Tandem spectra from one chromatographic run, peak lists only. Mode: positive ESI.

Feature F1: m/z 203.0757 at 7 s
173.0962 173
170.0976 58
161.9975 68
161.9633 106
161.0870 174
161.0564 129
161.0504 53
161.0217 167
143.0479 493
143.0117 350
119.0131 147
101.9434 45
101.0028 999
82.9934 465

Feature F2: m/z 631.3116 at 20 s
622.7632 233
613.7597 177
605.2485 254
561.2201 133
558.7430 116
549.7369 116
527.7267 126
477.2064 247
433.1812 801
424.1764 92
389.1581 363
345.1340 227
327.1240 101
316.1342 114
261.1181 146
217.0937 999
173.0702 550
155.0606 511

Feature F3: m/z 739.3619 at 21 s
739.3585 999
730.8472 41
721.8431 35
693.3333 57
657.8193 21
649.3050 111
635.8069 24
605.2776 48
561.2519 36
477.2333 35
433.2060 162
424.2027 20
389.1797 77
345.1546 38
261.1336 26
217.1061 135
173.0801 73
155.0695 75

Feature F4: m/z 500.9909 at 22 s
500.9946 782
457.1909 52
455.1747 46
433.0080 253
418.9919 332
350.9996 115
337.0623 47
299.0149 47
268.9976 999
254.9820 465
186.9953 682
172.9800 100
104.9922 217

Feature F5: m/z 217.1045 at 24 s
217.1057 999
199.1109 12
180.9764 5
173.0785 11
155.0706 14
135.0027 106
128.0644 7
99.0472 8
98.9752 11

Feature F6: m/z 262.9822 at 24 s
262.9818 999
221.1053 40
203.1161 57
203.0776 76
203.0589 30
180.9761 94
143.0270 51
104.9926 712
101.0093 79
82.9989 41

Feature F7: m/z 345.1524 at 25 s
345.1523 999
328.2039 19
328.0819 29
262.9813 383
180.9784 19
104.9928 86

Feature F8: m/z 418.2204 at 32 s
418.2216 999
401.1867 84
387.1833 776
267.1187 103
256.9622 43
147.0635 68
129.0549 54
121.0650 195
105.0702 306
93.0714 39

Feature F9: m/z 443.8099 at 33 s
426.3150 999
252.1892 121
234.1816 88
234.1654 58
172.9819 50
118.0950 83
59.0698 59
59.0494 78

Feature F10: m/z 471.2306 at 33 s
471.2285 999
454.2993 24
454.1801 107
436.2544 35
436.2249 81
411.2247 23
411.1632 222
411.0530 45
409.1724 23
390.9940 44
306.9524 20
195.0426 104
116.9647 18
85.0777 24
59.0627 373

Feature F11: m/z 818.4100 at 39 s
818.4130 265
432.2389 557
415.2124 999
404.2081 141
387.1805 238
281.1385 55
119.0854 103

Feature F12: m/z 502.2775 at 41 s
502.2794 999
485.3489 11
485.3140 18
485.2295 11
467.2505 14
415.2130 202
405.3622 17
359.2100 16
281.1404 29
279.1315 11
155.1486 8
135.0777 12
119.0859 91
88.0763 169

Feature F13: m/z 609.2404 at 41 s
609.2418 431
195.0361 999
116.9685 73

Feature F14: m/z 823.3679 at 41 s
823.3649 146
437.1932 999
409.1673 261

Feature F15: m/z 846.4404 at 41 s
846.4417 289
432.2383 506
415.2114 999
281.1391 55
119.0855 97

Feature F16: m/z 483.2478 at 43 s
483.2502 999
415.2143 404
397.2029 17
379.0106 23
362.9881 22
281.1391 37
135.0820 67
119.0858 183
69.0459 392

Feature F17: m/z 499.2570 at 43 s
464.2396 91
438.9498 207
438.8870 999
437.1307 88
394.9722 84
378.9286 82
376.9806 274
373.9755 218
358.9464 401
336.9215 103
334.9056 172
328.9273 179
318.9463 218
316.8953 272
290.9145 232
214.9566 151
195.0393 102
59.0619 522

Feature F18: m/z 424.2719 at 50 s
424.2777 115
407.3395 101
407.1483 89
239.1486 133
230.2470 999
195.0368 494
116.9680 106

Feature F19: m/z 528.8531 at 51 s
528.8554 999
424.8839 21
374.8737 20
358.8764 24
358.8620 60
356.8765 79
329.1949 25
282.8710 51
266.8672 69
264.8691 25
264.8598 28
230.8849 42
230.2435 33
228.9312 23
210.9239 141
174.8561 61
172.8634 84
135.0222 20

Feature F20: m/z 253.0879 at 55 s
253.0879 130
236.1749 50
195.0359 999
134.9784 70
116.9683 787
59.0624 449

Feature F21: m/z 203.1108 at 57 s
203.1073 456
186.1833 269
186.1292 134
186.1157 67
170.1053 193
161.9656 313
161.0923 485
161.0674 688
143.0548 718
143.0186 236
142.0744 117
119.0174 255
105.0695 101
102.9542 162
101.0079 999
82.9974 442
61.9289 58
59.0609 57

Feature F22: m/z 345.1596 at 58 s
345.1562 76
328.1457 69
328.0829 999
284.9811 73
262.9828 173
215.0281 61
199.0284 128
181.0111 101
180.9829 71
165.0802 132
165.0052 98
164.0780 158
163.0771 179
162.1017 61
153.0696 89
106.0339 61
104.9937 65
59.0616 75

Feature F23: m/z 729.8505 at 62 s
729.8592 145
712.8239 999
394.9127 118
392.9158 75
282.9467 66
172.9767 124

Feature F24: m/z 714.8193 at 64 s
714.8254 999
608.8621 32
574.9045 31
566.8018 31
530.8476 10
528.7945 30
470.8343 37
396.9022 63
394.9089 87
392.9143 26
284.9392 99
282.9447 79
274.2805 77
195.0333 140
174.9700 28
172.9751 212
136.9929 10

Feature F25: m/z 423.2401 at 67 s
362.9958 367
342.9781 445
319.0370 344
318.9394 344
298.9401 333
296.9911 332
280.9286 322
258.9144 232
257.0028 463
256.9888 360
256.8604 231
233.0040 416
220.9379 286
217.9358 355
214.9883 999
214.9545 470
195.0352 672
156.9512 482

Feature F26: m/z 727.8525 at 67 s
727.8552 120
710.8333 999
392.9133 228
282.9459 130
172.9753 171

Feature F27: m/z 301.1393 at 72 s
301.1420 999
284.2220 260
258.9982 29
245.0660 19
241.0346 44
240.9914 64
240.2371 24
198.9896 32
188.9960 30
180.9786 356
132.9350 22
116.0352 29

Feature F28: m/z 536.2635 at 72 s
536.2650 387
519.2421 999
415.0478 61
414.9514 42
413.1686 54
399.1779 187
281.0518 176
279.1249 101
258.2819 48
147.0635 41
133.0653 83
105.0706 208

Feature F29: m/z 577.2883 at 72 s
577.2911 999
560.3887 90
474.9488 21
473.0144 32
472.9206 16
456.9430 106
454.8686 44
412.9333 33
394.9202 21
394.8889 29
392.9225 20
374.9381 35
332.9145 16
278.2186 15
277.2178 24
195.0371 63
133.0810 12
59.0629 127

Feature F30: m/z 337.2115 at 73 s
295.0440 94
279.1042 71
279.0913 245
277.0186 72
277.0068 84
276.9507 108
274.9817 83
256.9652 213
234.9585 127
234.8972 68
217.0133 50
216.9500 705
201.0477 134
192.8851 49
174.9404 58
174.9206 67
98.9759 45
59.0626 999

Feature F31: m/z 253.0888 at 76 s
253.0888 124
195.0358 999
152.9874 50
134.9783 58
116.9679 667
59.0623 417

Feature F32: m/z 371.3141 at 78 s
371.3142 80
355.0640 365
353.3288 312
336.2975 228
293.0214 142
268.9972 136
268.2593 45
267.0045 90
250.9927 131
250.9715 44
195.0332 541
157.1049 104
146.8722 101
129.0530 157
116.9653 355
111.0441 233
73.0516 47
59.0629 999

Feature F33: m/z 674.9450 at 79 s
674.9443 999
630.7498 97
614.9355 143
612.8332 71
592.9163 94
570.8331 161
508.9846 43
430.9379 20
402.8803 58
59.0618 451

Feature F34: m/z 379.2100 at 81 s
319.0136 87
319.0017 78
318.9715 209
316.9704 80
298.9530 75
275.0101 124
274.9724 70
258.9812 65
258.9577 292
258.9434 87
257.0006 156
256.9621 154
232.9636 128
217.0165 73
214.9534 999
196.9425 116
172.9413 114
149.0230 198

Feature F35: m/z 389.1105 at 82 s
389.1113 46
371.0535 166
299.0590 49
297.0832 148
281.0514 246
265.0171 42
225.0425 99
223.0625 338
207.0321 252
195.0351 999
149.0434 75
134.9779 41
116.9677 297

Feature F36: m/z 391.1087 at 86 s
391.1069 971
357.0726 148
301.0602 178
299.0818 590
283.0498 999
281.0488 181
268.9955 137
227.0385 260
225.0616 904
224.0615 216
223.0640 523
209.0302 695
208.0328 226
207.0308 469
197.0389 171
195.0354 197
149.0425 221
149.0235 808

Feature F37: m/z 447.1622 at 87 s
447.1595 722
429.8875 107
402.9738 138
402.9001 224
387.2383 220
387.0285 101
345.2014 160
342.9628 119
327.1775 117
298.9682 178
285.1767 131
280.9620 349
267.1628 302
253.0896 475
220.9640 102
195.0363 606
116.9683 128
59.0627 999

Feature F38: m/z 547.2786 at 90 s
547.2794 999
530.3753 60
487.2146 13
487.0588 12
487.0276 8
445.0180 7
442.9742 8
427.0145 27
404.2415 9
403.2354 11
383.1369 10
324.9099 7
292.2309 6
209.1253 7
133.0862 11
59.0624 158

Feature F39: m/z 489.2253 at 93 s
489.2292 999
431.1169 77
429.1617 117
424.9910 43
402.9698 127
392.3459 56
385.0047 41
383.1546 124
369.1556 68
364.8823 40
322.9722 76
322.9255 63
322.9001 63
237.0821 111
195.0381 204
119.0466 109
105.0707 522
59.0618 200

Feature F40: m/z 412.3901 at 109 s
412.3930 999
395.2859 93
395.2584 110
395.2410 93
371.9564 90
356.2101 202
352.0524 97
311.0168 65
293.0006 295
289.1820 46
274.9339 150
232.9848 189
218.0195 111
217.0192 192
150.0263 55
149.0229 49
148.8908 78
59.0623 806

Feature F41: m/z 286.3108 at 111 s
286.3105 999
269.2500 48
269.2113 125
269.1678 17
268.3014 44
251.2013 70
233.2261 16
225.9937 18
209.1005 17
166.0019 40
165.9668 13
155.1397 16
147.1161 16
135.1193 17
59.0628 330
57.0745 19

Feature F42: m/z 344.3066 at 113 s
344.3076 999
327.2032 30
327.0785 466
268.2991 152
233.0370 19
215.0257 25
153.0695 19
58.0672 37

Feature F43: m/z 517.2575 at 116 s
517.2593 478
482.0803 211
466.0487 130
458.2941 999
457.2882 267
457.0372 50
457.0036 50
456.9413 130
450.0249 56
414.2638 57
404.0313 55
388.0095 74
328.2898 67
327.2850 55
184.0778 86
161.0172 77
119.0850 167
104.1081 111

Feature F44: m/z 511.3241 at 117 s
509.7226 48
493.3487 499
328.2938 68
185.0768 314
184.0739 999
125.0004 69
105.1109 68
104.1082 243
86.0981 48

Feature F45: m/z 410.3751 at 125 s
410.3746 999
393.2267 121
279.1581 33
261.1480 32
167.0338 34
149.0243 332
113.1340 29
59.0631 450

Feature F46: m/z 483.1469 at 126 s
483.1540 263
466.1295 999
448.1194 306
374.1000 620
373.0994 227
358.0690 493
300.0809 559
299.0812 468
298.0823 358
284.0496 888
283.0504 725
282.0530 585
281.0519 219
226.0614 480
225.0614 659
224.0638 606
223.0640 435
209.0306 255

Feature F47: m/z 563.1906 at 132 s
521.4568 174
503.0763 999
502.9811 273
501.0819 170
460.9124 229
458.9625 131
442.9646 144
440.9509 184
440.9147 128
432.9761 127
414.9573 124
414.8940 124
398.9547 281
398.9088 183
379.0045 119
355.0424 215
338.8738 196
100.1144 469

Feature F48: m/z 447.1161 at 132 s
431.0869 820
402.9308 134
389.0650 143
384.9098 131
371.0703 129
364.9732 191
343.0171 999
326.9863 281
280.9601 252
280.9014 224
253.0954 221
253.0849 195
238.9282 180
212.9273 170
195.0375 606
147.0639 162
116.9695 235
73.0493 128

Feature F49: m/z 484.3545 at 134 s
484.3607 207
467.1269 350
449.1091 102
411.2675 999
375.0968 194
359.0688 190
355.2027 350
301.0794 215
300.0858 96
299.0834 208
285.0459 272
284.0505 125
283.0515 323
231.0793 135
225.0621 352
223.0633 103
209.0310 173
175.0143 133

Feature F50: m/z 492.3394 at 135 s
492.3437 999
475.2969 175
475.1840 8
457.1707 11
433.2707 45
419.2354 85
363.1736 130
315.0958 8
307.1100 62
299.0635 8
297.0836 32
281.0515 51
251.0461 32
225.0456 10
163.0165 17
161.0955 48
124.9983 9
86.0980 13

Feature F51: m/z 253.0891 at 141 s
253.0896 166
195.0358 999
134.9780 63
116.9675 673
59.0621 444

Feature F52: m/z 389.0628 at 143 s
389.0660 68
371.0544 201
195.0356 999
134.9788 54
116.9679 289

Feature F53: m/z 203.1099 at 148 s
188.1310 60
173.1046 115
161.9691 135
161.0669 277
160.1033 73
155.0833 54
145.0707 118
143.0816 91
143.0547 686
143.0343 167
143.0171 131
119.0186 343
117.9890 104
111.0057 132
102.9533 55
101.0095 999
82.9983 955
59.0593 61

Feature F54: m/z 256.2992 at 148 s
256.2996 999
239.1645 14
239.1456 95
239.1266 82
215.0038 23
196.0024 19
195.9533 17
172.9868 17
163.0749 225
154.9783 107
133.0862 25
131.9589 15
113.9505 60
109.0992 11
105.0337 89
89.0592 15
59.0514 19
57.0730 31

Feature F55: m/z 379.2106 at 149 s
319.0016 149
318.9672 126
298.9528 110
276.9727 118
275.0114 127
274.9727 100
258.9615 171
258.9448 233
257.9630 84
257.0005 99
256.9672 317
250.0812 108
232.9632 153
217.0151 111
214.9539 999
196.9424 117
172.9440 128
149.0241 191

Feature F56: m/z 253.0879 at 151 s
253.0893 119
195.0358 999
152.9888 40
134.9787 64
116.9680 746
59.0624 372

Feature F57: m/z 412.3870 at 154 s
412.3870 999
395.3820 34
394.2687 34
356.2146 32
354.9318 32
352.3154 40
335.2912 65
293.0070 51
292.0244 51
274.9544 35
274.9346 47
232.9821 173
218.0208 92
217.0134 44
151.0283 37
149.0253 36
148.8926 31
59.0628 450

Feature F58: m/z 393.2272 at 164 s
376.3093 177
374.9357 236
351.1559 114
335.0497 84
333.1331 83
332.9734 417
332.8974 56
310.9565 107
304.9088 106
296.9448 105
291.9826 104
281.1852 77
272.9479 233
271.9451 276
261.1486 74
195.0407 165
149.0235 999
128.9533 242

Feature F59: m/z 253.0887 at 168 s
253.0897 118
195.0356 999
134.9793 62
116.9680 519
59.0627 335

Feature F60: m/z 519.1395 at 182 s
519.1390 557
503.1056 379
458.9401 50
415.0383 260
414.8753 41
398.9714 66
357.0651 40
341.0190 118
326.9686 204
299.0631 169
281.0513 999
265.0188 81
223.0634 44
221.0844 77
149.0455 78
147.0653 91
73.0473 53

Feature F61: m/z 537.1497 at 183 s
371.1013 999
355.0700 859
341.0164 41
297.0831 46
285.0081 57
281.0507 182
266.9996 228
223.0645 202
207.0311 58

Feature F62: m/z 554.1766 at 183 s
554.1752 193
537.1496 138
519.1389 98
445.1198 59
429.0883 45
371.1009 819
355.0700 999
341.0184 69
299.0622 73
297.0830 132
285.0098 83
281.0516 372
266.9997 270
225.0427 67
223.0638 561
207.0325 133
73.0486 44

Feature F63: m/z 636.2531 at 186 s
636.2540 464
601.0811 156
576.0965 253
543.0289 112
541.0464 599
525.0153 999
481.0069 83
464.9810 111
463.0020 510
446.9624 221
402.9700 77
384.9531 265
197.0782 45
100.1115 167

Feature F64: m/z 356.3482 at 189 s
356.3513 999
339.3260 24
339.2425 10
338.3408 64
286.0093 53
285.0082 19
284.2946 19
269.9782 40
268.9783 21
267.9993 241
266.9985 84
253.1422 32
251.9692 55
250.9682 22
100.0765 94
74.0493 30
73.0481 82

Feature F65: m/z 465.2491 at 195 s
465.2509 999
448.1241 76
430.2650 60
409.2275 88
405.2399 44
405.2178 41
405.0027 44
391.2128 197
387.0473 17
383.2542 25
367.2941 25
358.0511 49
345.0021 48
256.9975 56
213.0044 135
207.0314 25
195.0374 42
59.0659 17

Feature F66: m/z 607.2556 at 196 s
547.2515 999
545.2557 136
529.2114 67
527.2247 83
501.2081 40
485.2450 77
473.2187 304
465.2695 65
465.2434 156
457.2199 167
443.2570 48
367.1183 81
315.2244 83
293.1028 58
262.9782 145
213.0012 42
59.0625 56

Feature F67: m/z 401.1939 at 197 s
401.1936 999
341.0297 111
340.9854 74
340.9448 110
314.9826 94
296.9642 80
289.0701 61
289.0577 45
261.2582 32
214.9471 29
178.8524 18
64.9810 5
59.0706 15
59.0643 45

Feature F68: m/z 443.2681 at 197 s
443.2668 999
383.2482 151
327.2191 271
309.2100 970

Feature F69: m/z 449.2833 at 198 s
449.2832 379
389.2659 332
367.2819 999
315.2283 74
197.0381 48
104.9924 69
59.0642 51

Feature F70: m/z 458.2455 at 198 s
458.2396 999
440.2288 301
398.2211 115
342.1965 40
327.2842 256
324.1873 397
320.1497 51
264.1553 93
232.9828 66
205.9952 221
169.9856 56
131.9601 16
113.9504 46

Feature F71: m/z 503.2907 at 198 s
443.2688 999
383.2470 103
327.2205 171
309.2109 531

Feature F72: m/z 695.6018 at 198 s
695.5986 283
580.5399 555
579.5364 53
351.3088 999

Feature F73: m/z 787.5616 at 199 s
787.5582 999
727.5399 375
727.2446 44
653.5024 114
635.4971 47
593.2886 38
475.3112 34
461.2781 56
443.2665 783
401.2586 43
383.2454 77
327.2215 86
309.2116 195

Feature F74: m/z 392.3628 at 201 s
392.3663 532
375.3541 43
357.2812 92
351.3059 122
332.0010 51
289.9535 113
271.9401 406
234.2040 58
167.0347 40
150.0268 167
149.0233 292
98.9737 53
59.0624 999

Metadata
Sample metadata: material: lipid standards; method: positive ion mode; run type: standard
Study: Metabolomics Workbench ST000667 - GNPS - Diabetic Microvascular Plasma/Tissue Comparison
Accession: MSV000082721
